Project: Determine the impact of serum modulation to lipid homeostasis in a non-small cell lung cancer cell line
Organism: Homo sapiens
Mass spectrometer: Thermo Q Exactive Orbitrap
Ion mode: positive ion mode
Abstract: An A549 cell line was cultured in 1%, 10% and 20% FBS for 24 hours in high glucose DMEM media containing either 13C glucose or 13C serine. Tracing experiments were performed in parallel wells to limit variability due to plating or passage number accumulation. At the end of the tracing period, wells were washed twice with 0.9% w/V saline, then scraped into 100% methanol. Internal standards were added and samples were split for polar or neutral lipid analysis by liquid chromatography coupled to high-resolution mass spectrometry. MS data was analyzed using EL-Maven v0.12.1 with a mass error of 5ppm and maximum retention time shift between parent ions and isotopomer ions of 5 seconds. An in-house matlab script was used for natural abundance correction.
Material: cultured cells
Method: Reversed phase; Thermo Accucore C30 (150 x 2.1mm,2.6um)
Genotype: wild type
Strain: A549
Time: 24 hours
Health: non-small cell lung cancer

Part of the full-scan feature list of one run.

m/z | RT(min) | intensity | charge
778.642 | 19.87 | 1.0e5 | -
1278.332 | 19.88 | 1.1e5 | 1
683.635 | 19.89 | 8.2e5 | 1
676.533 | 19.89 | 4.1e5 | 1
368.321 | 19.89 | 4.1e5 | -
620.567 | 19.89 | 3.8e5 | 1
659.553 | 19.89 | 1.0e5 | -
332.321 | 19.90 | 3.4e5 | -
654.598 | 19.90 | 2.7e5 | -
802.573 | 19.90 | 1.4e5 | -
783.658 | 19.90 | 1.3e5 | -
589.551 | 19.91 | 1.0e6 | 1
603.598 | 19.91 | 9.3e5 | 1
609.619 | 19.91 | 8.8e5 | -
607.612 | 19.91 | 8.5e5 | 1
605.605 | 19.91 | 8.1e5 | 1
611.625 | 19.91 | 6.8e5 | 1
595.571 | 19.91 | 6.6e5 | 1
313.274 | 19.91 | 5.0e5 | 1
588.557 | 19.91 | 4.5e5 | -
614.574 | 19.91 | 2.9e5 | -
330.331 | 19.91 | 2.5e5 | -
566.556 | 19.91 | 2.2e5 | 1
644.603 | 19.91 | 2.0e5 | -
572.573 | 19.91 | 1.6e5 | -
584.543 | 19.91 | 1.5e5 | -
570.566 | 19.91 | 1.5e5 | -
1280.332 | 19.91 | 1.3e5 | -
321.300 | 19.91 | 1.2e5 | -
587.554 | 19.91 | 1.1e5 | -
597.578 | 19.92 | 1.1e6 | 1
580.529 | 19.92 | 8.8e5 | 1
628.549 | 19.92 | 8.1e5 | 1
619.580 | 19.92 | 8.0e5 | -
620.584 | 19.92 | 7.0e5 | -
586.540 | 19.92 | 7.0e5 | -
339.289 | 19.92 | 7.0e5 | 1
326.317 | 19.92 | 6.8e5 | 1
324.310 | 19.92 | 5.9e5 | 1
631.620 | 19.92 | 5.5e5 | 1
328.324 | 19.92 | 4.9e5 | -
604.540 | 19.92 | 4.8e5 | 1
626.543 | 19.92 | 4.4e5 | -
608.553 | 19.92 | 4.2e5 | 1
634.569 | 19.92 | 3.9e5 | 1
551.504 | 19.92 | 3.7e5 | 1
322.304 | 19.92 | 3.6e5 | -
594.506 | 19.92 | 3.4e5 | 1
592.571 | 19.92 | 3.4e5 | -
603.536 | 19.92 | 3.3e5 | -
602.533 | 19.92 | 3.3e5 | -
593.563 | 19.92 | 2.8e5 | -
591.497 | 19.92 | 2.7e5 | -
640.589 | 19.92 | 2.7e5 | -
610.560 | 19.92 | 2.6e5 | 1
698.593 | 19.92 | 2.5e5 | -
624.536 | 19.92 | 2.5e5 | -
562.541 | 19.92 | 2.4e5 | 1
564.549 | 19.92 | 2.4e5 | -
554.515 | 19.92 | 2.2e5 | -
323.307 | 19.92 | 2.0e5 | -
350.326 | 19.92 | 2.0e5 | -
594.567 | 19.92 | 1.9e5 | -
649.609 | 19.92 | 1.9e5 | -
643.599 | 19.92 | 1.9e5 | -
574.580 | 19.92 | 1.8e5 | -
600.528 | 19.92 | 1.8e5 | -
320.297 | 19.92 | 1.6e5 | -
576.587 | 19.92 | 1.6e5 | -
560.534 | 19.92 | 1.5e5 | 1
585.547 | 19.92 | 1.5e5 | -
653.633 | 19.92 | 1.4e5 | 1
594.578 | 19.92 | 1.2e5 | -
578.594 | 19.92 | 1.1e5 | -
598.540 | 19.92 | 1.1e5 | -
598.520 | 19.92 | 1.0e5 | -
617.512 | 19.93 | 7.4e5 | 1
577.519 | 19.93 | 4.3e5 | 1
637.640 | 19.93 | 2.7e5 | 1
606.546 | 19.94 | 7.9e5 | 1
632.562 | 19.94 | 7.0e5 | 1
756.635 | 19.94 | 6.5e5 | 1
635.633 | 19.94 | 3.2e5 | 1
651.615 | 19.94 | 2.5e5 | -
636.496 | 19.94 | 1.9e5 | -
662.511 | 19.94 | 1.4e5 | -
810.694 | 19.94 | 1.1e5 | -
633.486 | 19.94 | 1.0e5 | -
646.538 | 19.94 | 8.5e5 | 1
590.564 | 19.94 | 3.4e5 | 1
669.613 | 19.94 | 3.2e5 | 1
643.528 | 19.94 | 2.8e5 | 1
653.622 | 19.94 | 2.3e5 | -
647.601 | 19.94 | 1.8e5 | -
782.653 | 19.94 | 1.5e5 | -
592.499 | 19.94 | 1.3e5 | -
662.572 | 19.95 | 4.3e5 | 1
762.600 | 19.95 | 1.5e5 | -
645.594 | 19.95 | 1.5e5 | -
344.315 | 19.95 | 1.3e5 | -
666.603 | 19.95 | 1.2e5 | -
649.588 | 19.95 | 1.2e5 | -
655.628 | 19.95 | 1.2e5 | -
806.681 | 19.96 | 3.2e5 | -
808.688 | 19.96 | 2.0e5 | -
732.591 | 19.96 | 1.3e5 | -
667.527 | 19.96 | 1.1e5 | -
665.582 | 19.97 | 2.5e5 | 1
829.679 | 19.98 | 7.1e5 | 1
626.635 | 19.98 | 5.2e5 | -
736.606 | 19.98 | 1.3e5 | -
733.553 | 19.98 | 1.3e5 | -
850.250 | 19.98 | 1.1e5 | -
801.684 | 19.99 | 5.0e5 | 1
672.699 | 19.99 | 2.8e5 | 1
795.609 | 19.99 | 2.0e5 | -
608.625 | 19.99 | 2.0e5 | -
848.653 | 20.00 | 7.6e5 | 1
846.292 | 20.00 | 4.6e5 | 1
766.683 | 20.00 | 2.4e5 | -
648.617 | 20.00 | 1.8e5 | -
591.621 | 20.00 | 1.4e5 | -
314.268 | 20.00 | 1.3e5 | -
745.637 | 20.00 | 1.2e5 | -
759.659 | 20.01 | 9.0e5 | 1
798.637 | 20.01 | 6.0e5 | 1
800.656 | 20.01 | 5.8e5 | -
757.654 | 20.01 | 5.4e5 | 1
785.674 | 20.01 | 4.3e5 | -
769.693 | 20.01 | 3.1e5 | -
775.711 | 20.01 | 1.9e5 | -
768.611 | 20.01 | 1.0e5 | -
787.683 | 20.02 | 3.1e5 | 1
773.706 | 20.02 | 2.7e5 | -
832.662 | 20.02 | 1.6e5 | 1
772.700 | 20.02 | 1.2e5 | -
768.591 | 20.02 | 1.1e5 | -
763.672 | 20.03 | 8.5e5 | 1
796.620 | 20.03 | 4.9e5 | 1
791.695 | 20.03 | 2.0e5 | -
665.596 | 20.03 | 1.9e5 | -
903.654 | 20.03 | 1.9e5 | 1
837.763 | 20.03 | 1.2e5 | -
920.645 | 20.03 | 1.2e5 | -
843.692 | 20.04 | 3.6e5 | 1
833.749 | 20.04 | 3.3e5 | 1
783.669 | 20.04 | 3.1e5 | -
786.677 | 20.04 | 2.5e5 | -
810.682 | 20.04 | 2.3e5 | 1
770.696 | 20.04 | 1.4e5 | -
894.630 | 20.04 | 1.3e5 | 1
620.597 | 20.04 | 1.2e5 | -
851.719 | 20.04 | 1.2e5 | -
793.701 | 20.04 | 1.1e5 | -
839.679 | 20.05 | 7.7e5 | 1
844.721 | 20.05 | 5.2e5 | 1
767.685 | 20.05 | 3.8e5 | 1
755.645 | 20.05 | 3.2e5 | 1
771.700 | 20.05 | 3.0e5 | -
847.706 | 20.05 | 2.5e5 | 1
770.604 | 20.05 | 2.1e5 | -
774.707 | 20.05 | 1.2e5 | -
579.582 | 20.06 | 4.2e5 | 1
667.597 | 20.06 | 1.3e5 | -
686.574 | 20.07 | 9.8e5 | 1
664.592 | 20.07 | 3.1e5 | -
709.650 | 20.07 | 2.2e5 | 1
893.626 | 20.07 | 2.2e5 | -
836.165 | 20.07 | 1.2e5 | -
332.320 | 20.07 | 1.1e5 | -
791.594 | 20.07 | 1.1e5 | -
864.647 | 20.07 | 1.1e5 | -
836.710 | 20.08 | 2.0e5 | -
680.612 | 20.08 | 1.2e5 | -
824.652 | 20.09 | 7.2e5 | 1
832.699 | 20.09 | 5.4e5 | -
826.681 | 20.09 | 4.4e5 | -
776.608 | 20.09 | 1.6e5 | -
702.548 | 20.09 | 1.5e5 | 1
838.717 | 20.09 | 1.2e5 | -
556.442 | 20.09 | 1.1e5 | -
833.703 | 20.10 | 5.8e5 | 1
576.535 | 20.10 | 3.2e5 | 1
475.415 | 20.10 | 2.3e5 | -
801.620 | 20.10 | 1.7e5 | -
1336.410 | 20.10 | 1.6e5 | -
784.669 | 20.11 | 3.2e5 | -
1337.412 | 20.11 | 2.2e5 | 1
786.638 | 20.11 | 1.4e5 | -
851.639 | 20.12 | 2.9e5 | 1
857.713 | 20.12 | 2.3e5 | -
845.673 | 20.13 | 1.1e6 | -
646.613 | 20.13 | 3.6e5 | 1
777.612 | 20.13 | 2.8e5 | 1
852.696 | 20.13 | 1.7e5 | -
869.683 | 20.13 | 1.7e5 | -
854.704 | 20.13 | 1.6e5 | -
837.714 | 20.13 | 1.5e5 | -
1353.350 | 20.13 | 1.5e5 | -
668.595 | 20.13 | 1.5e5 | 1
553.459 | 20.13 | 1.1e5 | -
850.668 | 20.14 | 6.8e5 | 1
824.674 | 20.14 | 3.7e5 | -
800.617 | 20.14 | 3.6e5 | -
856.710 | 20.14 | 1.5e5 | -
628.603 | 20.14 | 1.5e5 | -
812.662 | 20.14 | 1.2e5 | -
918.693 | 20.14 | 1.1e5 | -
774.602 | 20.15 | 4.6e5 | 1
827.684 | 20.15 | 4.6e5 | -
850.633 | 20.15 | 3.4e5 | -
841.707 | 20.15 | 1.9e5 | -
811.751 | 20.15 | 1.3e5 | -
809.695 | 20.15 | 1.3e5 | -
858.716 | 20.15 | 1.2e5 | -
846.676 | 20.16 | 8.5e5 | -
828.688 | 20.16 | 4.3e5 | -
805.683 | 20.16 | 2.5e5 | -
1008.309 | 20.16 | 1.8e5 | 1
854.645 | 20.16 | 1.0e5 | -
801.716 | 20.17 | 6.7e5 | 1
823.671 | 20.17 | 6.3e5 | -
839.700 | 20.17 | 6.3e5 | -
829.693 | 20.17 | 4.8e5 | -
790.634 | 20.17 | 4.5e5 | -
782.607 | 20.17 | 3.1e5 | 1
805.730 | 20.17 | 2.7e5 | 1
873.696 | 20.17 | 2.5e5 | -
855.706 | 20.17 | 2.3e5 | -
853.700 | 20.17 | 1.9e5 | -
1354.350 | 20.17 | 1.9e5 | 1
859.719 | 20.17 | 1.6e5 | 1
785.618 | 20.17 | 1.5e5 | -
802.623 | 20.17 | 1.2e5 | -
893.681 | 20.17 | 1.1e5 | -
797.703 | 20.18 | 8.6e5 | 1
795.696 | 20.18 | 7.4e5 | 1
505.509 | 20.18 | 4.0e5 | 1
795.649 | 20.18 | 3.8e5 | -
794.645 | 20.18 | 2.4e5 | -
895.689 | 20.18 | 2.1e5 | 1
803.679 | 20.18 | 2.1e5 | 1
484.472 | 20.18 | 1.8e5 | -
875.702 | 20.18 | 1.8e5 | -
792.637 | 20.18 | 1.7e5 | -
802.675 | 20.18 | 1.3e5 | -
467.446 | 20.18 | 1.2e5 | -
503.107 | 20.18 | 1.1e5 | -
494.529 | 20.18 | 1.1e5 | -
1352.349 | 20.18 | 1.1e5 | -
808.692 | 20.18 | 1.1e5 | -
831.698 | 20.19 | 5.3e5 | -
868.679 | 20.19 | 3.1e5 | -
872.692 | 20.19 | 1.9e5 | -
870.686 | 20.19 | 1.5e5 | -
825.679 | 20.20 | 4.2e5 | -
830.696 | 20.20 | 3.6e5 | -
840.703 | 20.20 | 3.4e5 | -
892.680 | 20.20 | 1.9e5 | -
838.631 | 20.20 | 1.6e5 | -
801.671 | 20.20 | 1.5e5 | -
806.688 | 20.20 | 1.3e5 | -
899.704 | 20.20 | 1.3e5 | -
898.702 | 20.20 | 1.1e5 | -
874.698 | 20.21 | 1.4e5 | -
798.659 | 20.21 | 1.1e5 | -
817.680 | 20.22 | 2.5e5 | 1
685.436 | 20.22 | 1.0e5 | -
871.689 | 20.23 | 2.4e5 | -
804.682 | 20.23 | 1.1e5 | -
824.617 | 20.23 | 3.0e5 | 1
896.700 | 20.24 | 1.1e5 | -
726.624 | 20.26 | 1.3e5 | 1
332.321 | 20.28 | 9.4e5 | 1
634.538 | 20.28 | 1.0e5 | -
344.321 | 20.29 | 1.0e6 | 1
659.635 | 20.29 | 9.3e5 | 1
652.533 | 20.29 | 5.4e5 | 1
630.598 | 20.29 | 2.9e5 | -
820.698 | 20.29 | 2.5e5 | -
1250.127 | 20.29 | 1.8e5 | 1
614.576 | 20.29 | 1.6e5 | -
635.553 | 20.29 | 1.2e5 | -
894.692 | 20.29 | 1.0e5 | -
629.582 | 20.30 | 2.4e5 | 1
489.478 | 20.31 | 1.2e5 | -
920.312 | 20.35 | 2.6e5 | 1
741.644 | 20.36 | 2.0e5 | -
736.755 | 20.40 | 2.1e5 | 1
740.640 | 20.41 | 3.6e5 | -
766.656 | 20.43 | 1.9e5 | 1
827.701 | 20.44 | 9.0e5 | 1
638.656 | 20.44 | 5.3e5 | 1
615.580 | 20.44 | 4.7e5 | 1
310.310 | 20.44 | 1.7e5 | -
1082.327 | 20.44 | 1.5e5 | 1
878.254 | 20.44 | 1.1e5 | 2
369.352 | 20.45 | 3.3e5 | 1
563.446 | 20.47 | 1.2e5 | -
558.489 | 20.48 | 3.6e5 | 1
829.707 | 20.48 | 2.2e5 | 1
811.667 | 20.48 | 1.8e5 | 1
675.603 | 20.48 | 1.0e5 | -
706.744 | 20.52 | 2.9e5 | 1
646.577 | 20.52 | 1.2e5 | -
689.717 | 20.52 | 1.2e5 | -
758.606 | 20.54 | 2.7e5 | 1
553.603 | 20.54 | 1.0e5 | -
823.668 | 20.58 | 2.3e5 | 1
671.619 | 20.60 | 3.5e5 | -
370.331 | 20.60 | 1.4e5 | -
676.576 | 20.60 | 1.3e5 | -
669.613 | 20.61 | 4.2e5 | -
784.666 | 20.61 | 4.0e5 | 1
805.699 | 20.61 | 2.9e5 | 1
915.765 | 20.61 | 2.7e5 | 2
606.542 | 20.61 | 2.1e5 | 1
811.719 | 20.61 | 1.6e5 | 1
611.620 | 20.61 | 1.4e5 | -
674.569 | 20.61 | 1.3e5 | -
596.601 | 20.61 | 1.3e5 | -
609.613 | 20.61 | 1.3e5 | -
868.734 | 20.61 | 1.2e5 | -
808.621 | 20.61 | 1.1e5 | -
613.627 | 20.61 | 1.1e5 | -
850.674 | 20.62 | 9.5e5 | 1
838.726 | 20.62 | 7.6e5 | 1
856.695 | 20.62 | 4.4e5 | 1
584.561 | 20.62 | 2.8e5 | 1
850.765 | 20.62 | 2.3e5 | 1
601.587 | 20.62 | 2.2e5 | 1
860.708 | 20.62 | 1.7e5 | -
915.265 | 20.62 | 1.4e5 | -
866.727 | 20.62 | 1.1e5 | -
664.624 | 20.62 | 1.0e5 | -
842.739 | 20.63 | 3.8e5 | 1
846.753 | 20.63 | 3.7e5 | 1
324.310 | 20.63 | 2.1e5 | -
576.604 | 20.63 | 1.7e5 | -
666.603 | 20.63 | 1.1e5 | -
579.535 | 20.64 | 5.4e5 | 1
810.683 | 20.64 | 4.7e5 | 1
639.656 | 20.64 | 3.6e5 | 1
636.584 | 20.64 | 2.4e5 | 1
650.621 | 20.64 | 2.4e5 | -
578.611 | 20.64 | 2.1e5 | -
328.324 | 20.64 | 1.8e5 | -
592.578 | 20.64 | 1.6e5 | -
638.591 | 20.64 | 1.6e5 | -
624.544 | 20.64 | 1.4e5 | -
540.534 | 20.64 | 1.3e5 | -
590.560 | 20.64 | 1.3e5 | -
862.715 | 20.64 | 1.2e5 | -
550.569 | 20.64 | 1.1e5 | -
595.639 | 20.64 | 1.1e5 | -
625.609 | 20.65 | 8.5e5 | 1
655.640 | 20.65 | 8.1e5 | 1
653.631 | 20.65 | 8.1e5 | 1
631.629 | 20.65 | 7.1e5 | 1
344.315 | 20.65 | 6.1e5 | 1
651.625 | 20.65 | 5.9e5 | 1
633.636 | 20.65 | 5.6e5 | 1
640.587 | 20.65 | 5.6e5 | 1
316.284 | 20.65 | 5.1e5 | 1
619.527 | 20.65 | 4.6e5 | 1
635.643 | 20.65 | 4.2e5 | 1
622.538 | 20.65 | 3.6e5 | 1
641.663 | 20.65 | 3.4e5 | 1
637.650 | 20.65 | 3.4e5 | -
632.571 | 20.65 | 3.3e5 | 1
659.650 | 20.65 | 3.2e5 | -
570.584 | 20.65 | 2.9e5 | 1
650.560 | 20.65 | 2.8e5 | 1
558.545 | 20.65 | 2.7e5 | 1
995.330 | 20.65 | 2.7e5 | 1
326.317 | 20.65 | 2.6e5 | -
341.305 | 20.65 | 2.5e5 | -
630.564 | 20.65 | 2.5e5 | 1
621.595 | 20.65 | 2.3e5 | -
642.606 | 20.65 | 2.0e5 | -
572.591 | 20.65 | 2.0e5 | 1
574.598 | 20.65 | 1.7e5 | -
645.543 | 20.65 | 1.5e5 | -
592.567 | 20.65 | 1.5e5 | -
322.304 | 20.65 | 1.4e5 | -
356.355 | 20.65 | 1.4e5 | -
661.657 | 20.65 | 1.4e5 | -
590.572 | 20.65 | 1.3e5 | -
585.604 | 20.65 | 1.3e5 | -
587.611 | 20.65 | 1.2e5 | -
661.538 | 20.65 | 1.2e5 | -
910.263 | 20.65 | 1.0e5 | -
591.564 | 20.65 | 1.0e5 | -
358.362 | 20.65 | 1.0e5 | -
648.553 | 20.66 | 6.4e5 | 1
623.602 | 20.66 | 4.9e5 | 1
342.299 | 20.66 | 4.7e5 | 1
649.618 | 20.66 | 3.4e5 | -
566.573 | 20.66 | 3.3e5 | 1
608.561 | 20.66 | 3.3e5 | 1
